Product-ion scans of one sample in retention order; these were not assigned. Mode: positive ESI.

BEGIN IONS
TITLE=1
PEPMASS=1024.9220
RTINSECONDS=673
297.258 5
315.267 15
411.384 5
625.519 30
627.532 16
639.531 7
653.550 77
655.567 8
667.562 5
675.627 122
681.582 7
697.608 8
699.625 9
701.643 49
703.659 10
711.631 7
723.632 7
725.642 87
727.658 31
751.659 8
939.831 37
966.853 85
989.885 11
1007.897 148
1021.656 6
1024.924 999
END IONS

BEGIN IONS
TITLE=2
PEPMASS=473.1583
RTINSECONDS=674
116.969 220
134.979 38
195.036 753
237.083 999
279.093 102
473.159 175
END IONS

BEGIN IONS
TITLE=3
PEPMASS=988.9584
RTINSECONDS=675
263.237 35
264.240 27
265.252 25
425.399 21
426.403 24
601.518 365
602.522 720
603.526 679
604.538 109
605.541 99
629.549 45
630.554 106
631.558 114
632.570 22
633.571 24
659.594 51
660.600 62
661.606 92
662.617 58
663.621 73
664.631 25
665.637 28
686.616 41
687.627 338
688.632 730
689.636 999
690.647 683
691.650 771
714.647 27
715.651 49
953.879 67
971.891 397
985.773 81
END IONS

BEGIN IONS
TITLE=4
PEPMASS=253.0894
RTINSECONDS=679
59.065 549
88.939 30
114.954 44
116.970 977
134.980 86
152.990 39
195.037 999
253.090 123
END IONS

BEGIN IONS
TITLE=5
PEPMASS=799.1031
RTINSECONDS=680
217.019 630
393.038 31
411.048 999
587.059 49
605.073 338
799.103 160
END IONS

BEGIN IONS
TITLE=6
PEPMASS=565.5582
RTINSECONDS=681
57.073 12
71.089 14
85.103 13
99.119 9
116.969 12
195.036 59
196.040 21
253.291 5
268.949 8
281.121 6
282.280 13
283.133 6
295.002 5
299.124 5
310.314 9
310.997 10
312.002 12
329.008 23
330.012 13
353.051 7
354.048 8
371.054 127
372.058 167
548.340 5
563.723 6
565.552 999
END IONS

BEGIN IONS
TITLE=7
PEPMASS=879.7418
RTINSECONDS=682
265.252 8
551.500 11
552.504 14
575.503 9
577.518 169
578.522 331
579.531 205
580.537 324
597.484 16
599.501 12
601.517 7
603.533 13
604.536 39
605.549 184
606.553 349
608.568 9
623.498 15
862.794 15
876.954 14
877.720 8
879.744 999
END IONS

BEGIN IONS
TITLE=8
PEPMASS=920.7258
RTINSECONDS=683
563.509 79
565.505 53
575.508 172
577.520 209
590.552 63
591.534 158
592.570 54
593.555 201
599.498 223
601.512 53
603.529 92
604.539 122
605.547 455
606.560 78
607.558 63
618.579 64
619.567 730
620.601 659
621.576 697
621.604 999
622.618 377
623.499 153
623.623 402
633.581 300
635.604 79
636.602 77
646.627 206
647.500 69
647.613 606
648.628 124
649.639 112
661.607 53
664.631 93
885.785 76
903.751 74
903.862 240
END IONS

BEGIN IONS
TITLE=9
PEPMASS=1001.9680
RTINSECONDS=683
263.239 23
601.520 409
602.523 714
603.534 45
604.537 63
615.536 51
616.538 80
629.551 64
630.553 129
632.569 21
673.612 31
674.615 70
675.629 32
676.631 72
677.644 28
678.648 67
687.632 38
688.632 81
690.645 22
700.633 50
701.645 448
702.648 999
703.660 414
704.663 951
716.663 24
728.663 27
966.891 47
979.867 46
984.903 279
998.748 50
END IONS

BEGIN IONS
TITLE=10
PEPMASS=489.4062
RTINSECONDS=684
59.064 279
165.090 28
167.072 22
191.114 8
195.038 149
237.081 98
237.098 17
272.976 19
295.145 125
295.180 39
327.254 41
328.252 30
341.032 10
407.329 34
417.321 23
429.091 23
429.332 35
429.380 148
430.385 52
431.354 93
431.382 141
431.394 23
471.362 12
471.397 49
489.405 999
END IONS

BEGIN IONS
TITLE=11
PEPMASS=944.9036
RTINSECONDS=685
573.481 20
575.503 37
587.542 27
601.516 194
603.534 52
617.549 25
617.614 24
619.600 28
631.568 26
643.576 29
643.611 22
645.615 913
647.631 999
659.598 34
671.632 128
673.649 54
685.608 26
927.871 255
941.842 454
942.027 20
END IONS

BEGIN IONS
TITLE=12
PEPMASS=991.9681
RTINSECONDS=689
576.505 40
577.510 57
578.513 34
603.534 94
604.537 380
605.541 593
606.544 375
632.568 28
633.573 48
634.576 39
661.608 26
662.612 40
663.620 39
664.624 39
688.630 66
689.638 225
690.645 583
691.650 999
692.653 962
693.666 186
694.668 158
716.661 25
717.665 75
718.670 80
974.909 87
988.785 51
END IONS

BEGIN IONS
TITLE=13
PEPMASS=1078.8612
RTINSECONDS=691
195.035 16
884.772 51
993.881 626
996.887 19
1020.898 129
1061.945 19
1078.857 999
END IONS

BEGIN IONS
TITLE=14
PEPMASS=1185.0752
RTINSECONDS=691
573.490 6
575.502 14
577.521 8
599.502 6
601.518 165
603.533 140
605.549 115
607.567 16
629.547 41
631.565 39
633.580 11
857.765 6
867.780 11
883.773 82
885.787 174
887.804 13
902.814 5
911.805 81
913.822 7
993.875 5
1168.039 25
1185.072 999
END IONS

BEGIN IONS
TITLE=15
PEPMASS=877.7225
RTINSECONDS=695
575.500 60
576.506 115
577.518 579
578.521 999
579.531 69
580.536 100
603.533 343
604.537 719
606.552 28
860.776 62
875.014 32
END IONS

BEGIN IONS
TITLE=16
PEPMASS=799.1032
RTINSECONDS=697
217.019 599
393.035 32
411.047 999
587.064 48
605.074 290
799.105 148
END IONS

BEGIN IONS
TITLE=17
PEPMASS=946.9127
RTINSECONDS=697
577.518 54
589.556 47
591.569 24
603.532 98
619.597 32
645.619 47
647.633 999
649.647 53
661.616 22
673.648 205
675.668 33
929.887 126
946.908 909
END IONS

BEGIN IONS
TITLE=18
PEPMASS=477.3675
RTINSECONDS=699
59.065 999
195.039 363
283.112 31
357.005 53
477.369 868
END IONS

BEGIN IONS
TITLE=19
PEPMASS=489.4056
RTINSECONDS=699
59.064 274
59.088 9
137.062 9
195.039 72
205.065 16
205.119 16
207.102 17
237.084 82
237.098 35
295.132 71
347.243 14
401.348 15
429.332 24
429.347 24
429.370 16
431.353 52
431.377 39
489.405 999
END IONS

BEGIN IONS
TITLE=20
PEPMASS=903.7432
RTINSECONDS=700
601.518 73
602.522 167
603.534 543
604.537 999
605.547 92
606.552 158
630.552 47
886.793 94
900.942 28
END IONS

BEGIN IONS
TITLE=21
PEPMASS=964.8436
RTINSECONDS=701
551.504 161
579.534 657
607.565 226
635.597 187
663.628 901
691.659 999
719.690 52
961.861 29
END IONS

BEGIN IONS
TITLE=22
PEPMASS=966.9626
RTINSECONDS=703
551.501 65
552.505 160
553.509 134
579.534 142
580.537 419
581.539 345
607.566 44
608.570 99
609.571 93
635.598 24
636.598 78
637.603 79
663.627 115
664.630 489
665.633 631
691.660 142
692.662 645
693.665 999
720.692 39
721.694 64
881.754 124
884.776 28
908.778 29
963.863 26
END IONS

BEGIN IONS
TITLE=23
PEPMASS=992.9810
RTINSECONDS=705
577.517 136
578.522 369
579.524 280
605.549 202
606.553 573
607.557 507
634.584 69
635.585 82
662.612 80
663.620 95
664.631 46
665.635 49
689.643 134
690.647 534
691.652 870
692.662 821
693.665 999
717.674 89
718.678 364
719.681 538
907.769 21
975.920 49
989.796 54
END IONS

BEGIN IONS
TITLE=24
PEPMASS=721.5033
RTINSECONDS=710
59.064 52
184.074 6
321.210 7
397.272 12
579.542 6
580.539 41
661.144 42
661.172 15
661.506 9
679.153 8
704.522 7
721.504 999
END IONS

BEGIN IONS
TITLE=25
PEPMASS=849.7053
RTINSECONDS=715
547.470 23
548.475 38
549.487 391
550.491 736
551.502 190
552.506 357
575.503 465
576.506 999
577.518 147
578.521 316
603.533 102
604.536 271
832.745 61
END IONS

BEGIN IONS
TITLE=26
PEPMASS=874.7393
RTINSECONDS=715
263.237 33
573.487 26
575.502 999
576.505 45
577.517 794
601.517 919
603.533 177
839.746 25
857.756 167
872.006 33
END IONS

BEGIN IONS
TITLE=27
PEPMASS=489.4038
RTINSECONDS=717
59.065 252
116.968 7
167.073 11
195.035 72
237.084 110
289.181 19
295.134 26
295.177 8
299.176 8
341.025 7
369.091 22
392.341 10
429.346 13
431.118 8
431.351 41
431.368 8
431.391 5
454.372 10
471.279 24
472.336 11
487.872 8
489.405 999
END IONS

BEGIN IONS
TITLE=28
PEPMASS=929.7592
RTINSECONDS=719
580.538 6
600.506 6
601.517 37
602.521 68
603.534 32
604.538 43
605.545 9
606.552 18
608.566 8
625.514 7
627.529 12
628.543 27
629.550 80
630.552 199
631.565 34
632.568 70
647.499 13
656.573 8
894.790 8
912.807 69
926.795 9
926.875 9
929.758 999
END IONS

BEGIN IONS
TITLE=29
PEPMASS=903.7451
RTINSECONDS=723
601.519 79
602.521 168
603.533 535
604.537 999
605.547 80
606.552 150
630.554 40
886.792 89
END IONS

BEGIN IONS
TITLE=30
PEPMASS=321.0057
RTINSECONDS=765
98.977 20
195.038 25
200.972 83
238.156 39
238.939 34
239.000 999
260.958 41
261.031 33
262.983 28
279.220 21
321.003 288
END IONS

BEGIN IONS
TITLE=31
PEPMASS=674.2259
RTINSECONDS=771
557.160 42
614.180 255
616.175 999
674.228 227
END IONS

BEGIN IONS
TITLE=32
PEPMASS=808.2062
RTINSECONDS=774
555.167 19
614.180 879
616.175 115
808.206 999
END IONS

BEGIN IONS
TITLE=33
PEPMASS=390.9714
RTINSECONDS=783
57.074 22
71.089 31
116.969 326
117.972 70
134.979 47
146.873 21
149.024 999
167.034 117
195.036 556
196.040 288
197.041 371
197.128 28
214.954 81
232.984 65
261.149 23
262.854 35
279.158 51
304.864 60
306.879 38
308.168 40
308.201 29
312.920 26
330.959 57
331.013 21
371.053 33
372.946 24
373.060 171
390.971 315
END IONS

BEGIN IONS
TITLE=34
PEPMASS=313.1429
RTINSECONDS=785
59.064 84
65.041 27
91.056 799
118.087 123
119.091 141
121.031 25
149.024 999
152.108 29
170.118 39
205.086 243
212.060 41
212.129 34
212.165 20
232.982 21
234.888 35
239.069 48
255.132 20
271.129 21
271.159 21
271.941 71
278.219 24
296.232 59
313.144 288
END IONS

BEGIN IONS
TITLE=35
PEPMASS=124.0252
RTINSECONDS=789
64.931 229
77.046 51
78.037 96
79.061 30
80.051 135
81.058 30
83.000 999
83.065 149
89.065 32
94.030 32
96.079 25
101.010 97
105.957 78
109.054 44
111.006 313
124.024 438
END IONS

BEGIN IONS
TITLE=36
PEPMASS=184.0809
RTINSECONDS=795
59.064 82
82.999 999
84.083 106
101.010 584
101.109 74
101.952 32
101.973 37
111.005 437
124.025 802
125.024 64
142.036 47
142.055 37
142.098 33
143.020 119
143.055 543
161.066 33
184.081 172
END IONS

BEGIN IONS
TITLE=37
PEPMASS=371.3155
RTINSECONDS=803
59.064 216
101.061 28
111.045 38
116.969 547
118.984 24
129.056 144
134.980 39
146.873 20
147.066 43
148.890 23
184.856 47
195.036 999
232.983 102
241.180 36
259.190 41
266.999 29
268.949 107
293.005 106
295.001 20
310.997 180
329.007 246
353.046 90
355.068 38
371.315 167
END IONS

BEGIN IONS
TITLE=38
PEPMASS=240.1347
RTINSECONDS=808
84.083 56
85.042 344
98.977 128
114.030 21
116.969 102
127.050 20
127.088 736
128.056 19
138.968 21
140.002 34
149.024 35
155.117 33
156.042 15
157.097 17
157.975 21
158.012 163
158.997 20
164.080 27
171.084 22
171.148 21
180.110 15
180.978 55
181.069 15
181.098 25
195.036 134
195.124 33
198.091 105
198.124 49
198.160 27
199.038 21
222.161 15
223.119 55
223.162 24
240.136 999
END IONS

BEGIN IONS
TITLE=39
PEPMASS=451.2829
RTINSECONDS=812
59.064 163
84.083 25
116.969 33
143.153 21
146.874 42
148.891 21
195.036 169
214.954 92
225.123 20
232.983 82
257.164 43
270.857 30
287.001 34
304.867 135
306.878 96
330.908 20
330.946 22
348.922 21
350.953 25
351.126 34
363.054 21
369.088 39
390.972 999
391.965 62
393.214 67
393.242 80
408.982 95
410.291 41
432.950 37
433.027 23
434.209 56
451.277 444
END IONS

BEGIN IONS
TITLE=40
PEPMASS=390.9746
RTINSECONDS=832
71.088 31
113.133 24
116.969 128
117.971 23
149.023 999
167.034 141
195.037 285
196.040 105
197.041 128
214.954 55
232.985 34
279.160 55
304.864 44
308.172 49
312.924 33
330.946 45
372.946 29
373.060 56
390.973 215
END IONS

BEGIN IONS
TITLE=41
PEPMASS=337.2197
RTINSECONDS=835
59.064 490
84.083 75
98.975 49
116.969 88
143.118 117
143.155 195
154.932 90
174.922 130
190.914 54
192.932 59
194.092 62
195.035 170
196.944 63
198.957 72
201.047 172
210.153 58
211.155 69
214.954 356
216.948 292
217.005 61
234.954 51
236.139 141
254.149 205
256.963 76
257.002 81
258.964 89
277.026 420
277.074 63
277.144 55
278.113 49
279.094 999
279.184 49
295.173 61
295.211 59
318.993 67
337.224 788
END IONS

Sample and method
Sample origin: Homo sapiens
Study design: Lipidomics of subcutaneous white adipose tissue biopsies from patients carrying different hormone-sensitive lipase (HSL) variants. The design compares wild type, heterozygous and knockout HSL carriers.
Method: QTOF positive mode
Material: white subcutaneous adipose tissue
Project: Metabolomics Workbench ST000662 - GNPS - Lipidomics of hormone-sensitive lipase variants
